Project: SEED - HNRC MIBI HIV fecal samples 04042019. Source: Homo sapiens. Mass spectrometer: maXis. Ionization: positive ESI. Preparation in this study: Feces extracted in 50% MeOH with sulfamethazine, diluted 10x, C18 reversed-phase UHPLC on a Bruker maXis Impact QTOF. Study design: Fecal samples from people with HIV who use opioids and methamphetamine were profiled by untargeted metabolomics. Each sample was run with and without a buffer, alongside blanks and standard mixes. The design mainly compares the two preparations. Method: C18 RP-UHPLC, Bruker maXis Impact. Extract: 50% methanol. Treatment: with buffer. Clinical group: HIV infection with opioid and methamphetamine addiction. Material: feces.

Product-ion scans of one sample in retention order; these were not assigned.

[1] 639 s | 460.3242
{80.9489, 2.0}|{194.0264, 15.8}|{195.0304, 8.3}|{460.3242, 100.0}.

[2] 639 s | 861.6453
{581.3650, 1.7}|{861.6411, 100.0}.

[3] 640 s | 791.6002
{187.0345, 9.1}|{188.0419, 1.7}|{216.9211, 1.7}|{226.9510, 1.4}|{355.0641, 1.4}|{625.3844, 1.6}|{713.4512, 1.8}|{788.6042, 2.7}|{789.6108, 3.3}|{791.6016, 100.0}.

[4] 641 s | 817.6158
{216.9240, 1.8}|{226.9553, 0.7}|{537.3444, 2.3}|{814.5601, 0.9}|{815.5706, 0.8}|{815.6251, 1.3}|{817.6168, 100.0}.

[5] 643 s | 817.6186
{216.9216, 2.6}|{226.9511, 2.3}|{535.2646, 2.1}|{536.2626, 1.8}|{639.4930, 1.6}|{758.4655, 1.7}|{817.6166, 100.0}.

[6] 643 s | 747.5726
{216.9219, 2.1}|{327.2436, 1.2}|{493.3314, 1.4}|{745.6135, 1.2}|{747.5761, 100.0}.

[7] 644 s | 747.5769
{206.8903, 2.1}|{216.9216, 4.0}|{493.3143, 2.1}|{581.3682, 2.5}|{669.4203, 2.9}|{701.5055, 2.3}|{702.5132, 2.6}|{745.5494, 1.9}|{745.6100, 1.9}|{747.5764, 100.0}.

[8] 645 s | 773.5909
{216.9221, 0.8}|{226.9516, 0.8}|{278.2202, 0.8}|{355.0689, 0.7}|{371.1011, 0.8}|{493.3150, 1.5}|{513.3836, 1.3}|{771.5881, 1.0}|{773.5916, 100.0}.

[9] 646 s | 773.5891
{226.9515, 2.2}|{355.0657, 1.4}|{493.3163, 3.2}|{513.3931, 1.3}|{702.5097, 2.7}|{703.5102, 1.1}|{713.4473, 1.9}|{773.5907, 100.0}.

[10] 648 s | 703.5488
{281.0522, 1.7}|{299.0562, 1.6}|{355.0735, 2.9}|{419.2519, 9.7}|{449.2842, 5.7}|{625.4027, 1.5}|{701.5103, 26.9}|{703.5479, 100.0}.

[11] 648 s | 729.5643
{216.9213, 0.9}|{449.2857, 3.8}|{669.4175, 1.5}|{675.4911, 1.7}|{685.4423, 2.1}|{686.4261, 1.1}|{687.4323, 0.6}|{727.5374, 0.9}|{729.5650, 100.0}.

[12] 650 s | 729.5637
{80.9480, 0.8}|{449.2851, 4.4}|{669.4176, 1.4}|{685.3322, 1.1}|{685.4316, 30.4}|{686.4371, 17.5}|{687.4390, 4.4}|{688.4482, 1.5}|{727.5397, 1.1}|{729.5630, 100.0}.

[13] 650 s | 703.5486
{216.9249, 8.1}|{299.0616, 8.7}|{327.2303, 6.1}|{355.0742, 7.9}|{371.1031, 6.5}|{419.2511, 23.6}|{420.2531, 6.4}|{625.3871, 11.0}|{701.5059, 88.0}|{703.5470, 100.0}.

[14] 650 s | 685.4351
{625.3936, 0.5}|{685.4351, 100.0}.

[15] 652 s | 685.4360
{685.4358, 100.0}|{685.5402, 4.2}.

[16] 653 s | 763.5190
{101.0707, 100.0}|{102.0748, 6.2}|{679.5457, 2.8}|{701.5106, 19.8}|{702.5112, 13.6}|{703.5214, 4.8}|{759.5807, 17.4}|{760.4829, 4.6}|{760.5800, 66.3}|{761.5789, 21.0}.

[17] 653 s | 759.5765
{101.0708, 53.1}|{226.9540, 2.4}|{419.2560, 2.4}|{420.2546, 2.7}|{701.5079, 24.7}|{702.5109, 11.4}|{703.5214, 5.1}|{757.3442, 2.1}|{757.4701, 92.3}|{759.5764, 100.0}.

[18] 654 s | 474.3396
{208.0417, 13.4}|{209.0486, 7.5}|{210.0508, 1.3}|{474.3397, 100.0}.

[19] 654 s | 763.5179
{101.0706, 100.0}|{102.0718, 6.6}|{419.2596, 12.6}|{701.5107, 21.4}|{702.5119, 16.9}|{703.5207, 6.0}|{759.5769, 14.4}|{760.5787, 40.4}|{761.4855, 9.1}|{761.5841, 21.0}.

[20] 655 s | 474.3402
{208.0419, 13.8}|{209.0490, 7.3}|{210.0526, 1.3}|{474.3401, 100.0}.

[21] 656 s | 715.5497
{226.9529, 2.0}|{713.4436, 88.8}|{715.5483, 100.0}.

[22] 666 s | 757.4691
{472.3243, 2.4}|{679.5820, 2.6}|{696.5971, 4.4}|{757.4739, 100.0}.

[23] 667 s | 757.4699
{132.9864, 3.1}|{226.9459, 2.9}|{696.5989, 8.2}|{755.5319, 2.8}|{757.4698, 100.0}.

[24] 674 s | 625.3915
{393.9667, 2.3}|{413.9772, 1.9}|{455.9864, 2.6}|{477.9877, 2.3}|{540.0063, 8.8}|{541.0005, 2.2}|{558.0140, 2.6}|{622.0297, 68.1}|{623.0314, 16.6}|{625.3916, 100.0}.

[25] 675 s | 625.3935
{331.9542, 1.8}|{393.9813, 2.6}|{413.9761, 2.3}|{415.9688, 2.3}|{477.9906, 4.8}|{540.0076, 11.9}|{558.0145, 3.8}|{622.0290, 79.9}|{623.0306, 21.1}|{625.3930, 100.0}.

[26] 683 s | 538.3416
{281.2944, 16.1}|{282.2785, 100.0}|{283.2816, 19.4}|{284.2838, 3.1}|{299.3045, 20.3}|{300.3092, 4.3}|{538.3422, 48.0}.

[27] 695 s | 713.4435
{158.9670, 3.6}|{713.4458, 100.0}.

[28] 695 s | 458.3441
{90.9764, 1.9}|{158.9610, 2.7}|{184.9838, 1.5}|{456.4543, 1.9}|{458.3456, 100.0}.

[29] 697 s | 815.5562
{216.9229, 4.4}|{226.9492, 6.9}|{277.2120, 4.6}|{815.5573, 100.0}.

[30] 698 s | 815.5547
{132.9865, 3.3}|{216.9220, 2.8}|{226.9528, 2.8}|{757.4794, 3.0}|{781.0315, 2.9}|{781.5338, 4.3}|{815.5587, 100.0}.

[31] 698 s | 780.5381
{113.1301, 5.9}|{216.9207, 7.4}|{226.9539, 9.2}|{277.2164, 7.4}|{625.3942, 10.1}|{713.4494, 10.3}|{757.4747, 5.9}|{780.5366, 100.0}.

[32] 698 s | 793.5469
{158.9631, 7.5}|{216.9244, 3.6}|{226.9530, 7.3}|{277.2122, 3.7}|{451.2315, 3.7}|{625.3831, 4.4}|{669.4193, 6.3}|{713.4384, 5.4}|{714.4483, 6.4}|{793.5413, 100.0}.

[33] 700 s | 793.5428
{158.9640, 2.4}|{226.9481, 6.1}|{233.1947, 2.4}|{277.2113, 3.1}|{625.3956, 4.5}|{669.4332, 3.4}|{713.4529, 7.7}|{714.4584, 2.9}|{791.5598, 2.8}|{793.5441, 100.0}.

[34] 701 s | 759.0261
{158.9647, 5.5}|{216.9224, 4.0}|{218.9209, 2.9}|{226.9521, 9.1}|{581.3708, 3.7}|{625.4027, 3.8}|{757.3851, 2.9}|{757.4714, 100.0}|{759.0226, 57.2}.

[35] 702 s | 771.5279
{216.9232, 4.5}|{226.9540, 5.5}|{233.1919, 4.5}|{625.3983, 5.2}|{669.4199, 7.9}|{670.4155, 3.8}|{713.4448, 5.5}|{771.5298, 100.0}.

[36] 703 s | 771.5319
{133.0861, 2.2}|{216.9202, 4.2}|{226.9485, 3.8}|{277.2122, 2.5}|{451.2276, 2.7}|{625.3930, 3.1}|{669.4149, 2.2}|{713.4649, 2.9}|{714.4520, 2.5}|{771.5331, 100.0}.

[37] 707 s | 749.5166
{133.0848, 1.9}|{226.9511, 2.9}|{233.1899, 1.9}|{537.3377, 4.2}|{581.3710, 4.3}|{625.3922, 5.7}|{669.4142, 8.4}|{670.4320, 1.8}|{713.4407, 2.9}|{749.5182, 100.0}.

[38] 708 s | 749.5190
{133.0856, 2.1}|{158.9618, 2.4}|{226.9490, 1.8}|{277.2162, 2.8}|{581.3561, 2.4}|{625.3951, 2.4}|{669.4200, 8.7}|{670.4151, 2.0}|{747.5430, 1.7}|{749.5176, 100.0}.

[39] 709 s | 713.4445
{158.9647, 1.7}|{226.9484, 1.4}|{233.1909, 1.8}|{537.3358, 1.7}|{581.3703, 2.7}|{625.3848, 2.2}|{669.4240, 1.9}|{710.4995, 1.6}|{713.4468, 100.0}.

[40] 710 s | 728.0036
{64.9790, 2.6}|{90.9773, 2.2}|{158.9626, 4.5}|{226.9511, 2.3}|{537.3412, 3.0}|{582.3723, 3.8}|{669.4122, 6.5}|{685.4332, 8.3}|{686.4432, 3.8}|{728.0078, 100.0}.

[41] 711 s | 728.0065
{158.9641, 3.6}|{226.9516, 2.5}|{254.2116, 3.3}|{537.3463, 2.0}|{581.3690, 5.6}|{625.3970, 2.6}|{669.4157, 2.0}|{685.4359, 9.1}|{687.4423, 2.3}|{728.0050, 100.0}.

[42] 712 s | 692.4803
{158.9628, 4.8}|{463.3557, 16.8}|{625.3887, 8.6}|{692.4834, 100.0}.

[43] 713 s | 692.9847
{158.9630, 10.3}|{226.9519, 6.4}|{463.3500, 6.5}|{494.3251, 6.0}|{625.3945, 19.1}|{626.4038, 5.5}|{627.4061, 5.7}|{691.4528, 8.9}|{692.9824, 100.0}.

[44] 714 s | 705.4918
{64.9783, 2.4}|{80.9473, 3.5}|{216.9212, 2.8}|{233.1564, 2.6}|{299.0614, 2.4}|{359.0341, 2.8}|{537.3460, 3.2}|{581.3634, 6.3}|{625.3926, 7.0}|{705.4926, 100.0}.

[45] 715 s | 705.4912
{90.9759, 2.5}|{132.9831, 2.8}|{133.0835, 2.9}|{158.9672, 4.0}|{216.9233, 3.2}|{226.9519, 6.1}|{277.2247, 2.8}|{538.3469, 2.8}|{625.3932, 3.2}|{705.4888, 100.0}.

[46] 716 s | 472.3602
{132.9870, 4.7}|{470.4749, 5.0}|{472.3611, 100.0}.

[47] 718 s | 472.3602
{90.9763, 7.6}|{472.3597, 100.0}.

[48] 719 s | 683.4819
{208.8875, 4.5}|{216.9254, 9.5}|{226.9516, 11.7}|{626.3947, 4.2}|{683.4769, 100.0}.

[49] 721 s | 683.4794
{80.9483, 3.8}|{90.9749, 4.0}|{158.9632, 5.4}|{226.9503, 9.6}|{352.8054, 4.1}|{625.3895, 5.0}|{680.4568, 4.2}|{683.4761, 100.0}.
